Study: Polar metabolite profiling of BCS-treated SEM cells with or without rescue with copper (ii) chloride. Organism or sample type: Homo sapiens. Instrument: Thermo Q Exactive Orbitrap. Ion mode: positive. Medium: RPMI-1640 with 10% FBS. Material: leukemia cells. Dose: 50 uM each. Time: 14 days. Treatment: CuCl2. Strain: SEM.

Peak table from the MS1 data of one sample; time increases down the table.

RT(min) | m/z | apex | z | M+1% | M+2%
11.07 | 275.040 | 1.3e5 | - | - | -
11.07 | 203.055 | 1.1e5 | - | - | -
11.07 | 314.107 | 1.1e5 | - | - | -
11.07 | 611.021 | 9.8e4 | - | - | -
11.07 | 184.081 | 8.2e4 | - | - | -
11.07 | 426.989 | 7.9e4 | - | - | -
11.09 | 737.990 | 7.3e5 | 1 | 32 | 17
11.09 | 291.082 | 3.7e5 | - | - | -
11.09 | 753.963 | 1.8e5 | - | - | -
11.09 | 180.050 | 1.1e5 | - | - | -
11.09 | 589.950 | 9.2e4 | - | - | -
11.09 | 212.087 | 8.5e4 | - | - | -
11.09 | 282.082 | 7.5e4 | - | - | -
11.09 | 450.340 | 6.3e4 | - | - | -
11.12 | 422.035 | 7.5e5 | 1 | 12 | -
11.12 | 139.018 | 2.2e5 | - | - | -
11.12 | 142.123 | 8.1e4 | - | - | -
11.12 | 297.191 | 6.4e4 | - | - | -
11.14 | 589.007 | 5.5e5 | 1 | 33 | 19
11.14 | 97.991 | 2.0e5 | - | - | -
11.14 | 567.059 | 1.5e5 | - | - | -
11.14 | 194.085 | 1.5e5 | - | - | -
11.14 | 97.029 | 1.1e5 | - | - | -
11.14 | 525.029 | 9.3e4 | - | - | -
11.14 | 213.094 | 7.3e4 | - | - | -
11.14 | 97.027 | 6.9e4 | - | - | -
11.14 | 445.176 | 6.1e4 | - | - | -
11.17 | 241.033 | 1.6e5 | - | - | -
11.17 | 627.945 | 1.5e5 | 1 | 34 | -
11.17 | 211.097 | 1.1e5 | - | - | -
11.17 | 369.099 | 1.0e5 | - | - | -
11.17 | 428.073 | 7.9e4 | - | - | -
11.17 | 912.000 | 7.9e4 | - | - | -
11.17 | 185.154 | 7.6e4 | - | - | -
11.17 | 223.096 | 6.2e4 | - | - | -
11.17 | 279.070 | 6.1e4 | - | - | -
11.19 | 560.922 | 6.2e5 | 1 | 14 | -
11.19 | 348.069 | 3.0e5 | 1 | 17 | -
11.19 | 567.967 | 2.2e5 | - | - | -
11.19 | 545.950 | 2.2e5 | - | - | -
11.19 | 547.000 | 1.9e5 | - | - | -
11.19 | 260.197 | 9.0e4 | - | - | -
11.19 | 313.175 | 7.8e4 | - | - | -
11.19 | 421.320 | 6.5e4 | - | - | -
11.22 | 551.953 | 3.6e5 | 1 | 27 | 19
11.22 | 601.951 | 2.6e5 | 1 | 17 | -
11.22 | 243.026 | 2.1e5 | - | - | -
11.22 | 586.974 | 1.7e5 | - | - | -
11.22 | 270.083 | 6.9e4 | - | - | -
11.22 | 221.138 | 6.3e4 | - | - | -
11.24 | 104.107 | 1.9e5 | - | - | -
11.24 | 322.076 | 7.3e4 | - | - | -
11.24 | 271.152 | 6.7e4 | - | - | -
11.27 | 303.047 | 2.3e5 | - | - | -
11.27 | 130.123 | 1.3e5 | - | - | -
11.27 | 280.066 | 7.9e4 | - | - | -
11.27 | 664.454 | 7.4e4 | - | - | -
11.27 | 538.084 | 7.4e4 | - | - | -
11.27 | 364.064 | 7.0e4 | - | - | -
11.29 | 258.061 | 3.5e5 | - | - | -
11.29 | 159.040 | 1.8e5 | - | - | -
11.29 | 294.082 | 1.3e5 | - | - | -
11.29 | 312.092 | 1.3e5 | - | - | -
11.29 | 190.050 | 1.2e5 | - | - | -
11.29 | 302.243 | 1.1e5 | - | - | -
11.29 | 88.039 | 1.0e5 | - | - | -
11.29 | 215.007 | 8.2e4 | - | - | -
11.29 | 706.010 | 7.5e4 | - | - | -
11.29 | 366.084 | 7.2e4 | - | - | -
11.32 | 247.056 | 9.5e4 | - | - | -
11.32 | 567.927 | 6.4e4 | - | - | -
11.34 | 317.047 | 3.4e5 | - | - | -
11.34 | 281.098 | 9.9e4 | - | - | -
11.34 | 333.021 | 7.0e4 | - | - | -
11.34 | 230.175 | 6.2e4 | - | - | -
11.39 | 375.113 | 2.2e5 | - | - | -
11.39 | 362.118 | 2.0e5 | - | - | -
11.39 | 287.037 | 8.8e4 | - | - | -
11.39 | 319.112 | 7.9e4 | - | - | -
11.42 | 365.067 | 2.3e5 | - | - | -
11.42 | 248.077 | 1.2e5 | - | - | -
11.42 | 307.065 | 1.2e5 | - | - | -
11.42 | 284.098 | 1.1e5 | - | - | -
11.42 | 245.026 | 1.0e5 | - | - | -
11.42 | 744.079 | 1.0e5 | - | - | -
11.42 | 381.041 | 7.2e4 | - | - | -
11.44 | 360.113 | 1.7e5 | - | - | -
11.47 | 582.905 | 6.7e4 | - | - | -
11.50 | 187.000 | 1.0e5 | - | - | -
11.52 | 343.053 | 4.1e5 | 1 | 12 | -
11.52 | 350.155 | 3.0e5 | - | - | -
11.52 | 181.008 | 2.2e5 | - | - | -
11.52 | 363.150 | 2.2e5 | - | - | -
11.52 | 175.180 | 1.9e5 | - | - | -
11.52 | 631.166 | 8.9e4 | - | - | -
11.55 | 484.275 | 1.4e5 | - | - | -
11.55 | 263.087 | 8.1e4 | - | - | -
11.57 | 250.051 | 9.1e4 | - | - | -
11.60 | 404.024 | 1.5e5 | - | - | -
11.60 | 288.071 | 1.1e5 | - | - | -
11.60 | 290.145 | 1.1e5 | - | - | -
11.62 | 128.954 | 8.0e4 | - | - | -
11.65 | 175.144 | 2.4e5 | - | - | -
11.70 | 340.079 | 8.2e4 | - | - | -
11.70 | 391.959 | 6.9e4 | - | - | -
11.70 | 343.084 | 6.3e4 | - | - | -
11.70 | 396.914 | 6.1e4 | - | - | -
11.77 | 258.061 | 1.2e5 | - | - | -
11.80 | 170.092 | 3.3e5 | - | - | -
11.80 | 746.095 | 2.9e5 | 1 | 30 | -
11.80 | 347.071 | 1.5e5 | - | - | -
11.80 | 254.996 | 9.6e4 | - | - | -
11.80 | 364.097 | 8.3e4 | - | - | -
11.82 | 265.976 | 9.3e4 | - | - | -
11.82 | 281.953 | 7.5e4 | - | - | -
11.82 | 171.102 | 6.4e4 | - | - | -
11.85 | 195.025 | 5.3e5 | 1 | 11 | 14
11.85 | 123.040 | 5.2e5 | 1 | 13 | 14
11.85 | 117.113 | 3.7e5 | - | - | -
11.85 | 164.067 | 2.9e5 | - | - | -
11.85 | 141.051 | 2.0e5 | - | - | -
11.85 | 207.109 | 1.8e5 | - | - | -
11.85 | 276.071 | 1.7e5 | - | - | -
11.85 | 228.975 | 1.5e5 | - | - | -
11.85 | 153.993 | 1.4e5 | - | - | -
11.85 | 156.991 | 1.2e5 | - | - | -
11.85 | 213.035 | 1.2e5 | - | - | -
11.85 | 211.003 | 1.2e5 | - | - | -
11.85 | 217.045 | 1.0e5 | - | - | -
11.85 | 236.051 | 9.2e4 | - | - | -
11.85 | 112.967 | 8.1e4 | - | - | -
11.85 | 225.978 | 8.0e4 | - | - | -
11.85 | 212.056 | 7.2e4 | - | - | -
11.85 | 82.014 | 6.6e4 | - | - | -
11.85 | 230.971 | 6.4e4 | - | - | -
11.87 | 310.086 | 2.9e5 | 2 | 21 | -
11.87 | 164.103 | 2.1e5 | - | - | -
11.87 | 281.026 | 1.2e5 | - | - | -
11.87 | 616.158 | 6.5e4 | - | - | -
11.90 | 613.154 | 3.1e5 | 1 | 24 | -
11.90 | 641.146 | 1.6e5 | - | - | -
11.90 | 675.079 | 1.1e5 | - | - | -
11.90 | 304.102 | 6.5e4 | - | - | -
11.93 | 203.150 | 7.1e5 | 1 | 9 | -
11.93 | 210.061 | 1.9e5 | - | - | -
11.93 | 590.088 | 1.3e5 | - | - | -
11.93 | 134.966 | 1.2e5 | - | - | -
11.95 | 215.016 | 5.1e5 | - | - | -
11.95 | 277.102 | 2.4e5 | - | - | -
11.95 | 156.948 | 1.0e5 | - | - | -
11.95 | 259.092 | 8.9e4 | - | - | -
11.95 | 230.990 | 7.4e4 | - | - | -
11.95 | 146.165 | 6.2e4 | - | - | -
12.00 | 322.076 | 4.2e5 | 1 | 15 | -
12.00 | 454.096 | 1.8e5 | - | - | -
12.03 | 278.086 | 9.2e4 | - | - | -
12.03 | 199.108 | 6.7e4 | - | - | -
12.03 | 285.069 | 6.5e4 | - | - | -
12.05 | 263.087 | 5.5e5 | 1 | 14 | -
12.05 | 142.938 | 2.8e5 | - | - | -
12.05 | 249.071 | 2.5e5 | - | - | -
12.05 | 245.077 | 2.3e5 | - | - | -
12.05 | 164.920 | 1.3e5 | - | - | -
12.05 | 262.888 | 9.0e4 | - | - | -
12.05 | 271.053 | 6.4e4 | - | - | -
12.10 | 215.081 | 2.4e5 | - | - | -
12.10 | 201.039 | 8.4e4 | - | - | -
12.13 | 280.066 | 1.4e5 | - | - | -
12.13 | 621.934 | 7.7e4 | - | - | -
12.13 | 212.085 | 6.6e4 | - | - | -
12.15 | 523.971 | 3.2e5 | 1 | 13 | -
12.15 | 618.319 | 1.2e5 | - | - | -
12.18 | 547.972 | 4.4e5 | 1 | 24 | 18
12.18 | 506.958 | 4.1e5 | - | - | -
12.18 | 524.955 | 3.3e5 | 1 | 22 | 15
12.18 | 444.030 | 2.6e5 | - | - | -
12.18 | 528.940 | 1.2e5 | - | - | -
12.18 | 97.029 | 7.1e4 | - | - | -
12.18 | 546.938 | 6.9e4 | - | - | -
12.18 | 565.979 | 6.5e4 | - | - | -
12.18 | 990.911 | 6.1e4 | - | - | -
12.20 | 563.946 | 1.3e5 | - | - | -
12.20 | 698.966 | 8.8e4 | - | - | -
12.20 | 561.966 | 8.5e4 | - | - | -
12.20 | 537.898 | 7.8e4 | - | - | -
12.20 | 128.953 | 7.3e4 | - | - | -
12.20 | 289.980 | 7.0e4 | - | - | -
12.23 | 528.926 | 1.2e5 | - | - | -
12.23 | 274.041 | 1.2e5 | - | - | -
12.23 | 578.922 | 1.0e5 | - | - | -
12.25 | 236.998 | 1.6e5 | - | - | -
12.25 | 297.056 | 1.5e5 | - | - | -
12.25 | 176.995 | 8.0e4 | - | - | -
12.25 | 522.932 | 7.4e4 | - | - | -
12.25 | 314.963 | 6.6e4 | - | - | -
12.28 | 310.008 | 1.5e5 | - | - | -
12.28 | 256.030 | 1.4e5 | - | - | -
12.28 | 292.982 | 1.1e5 | - | - | -
12.30 | 294.082 | 7.7e4 | - | - | -
12.33 | 175.180 | 2.7e5 | - | - | -
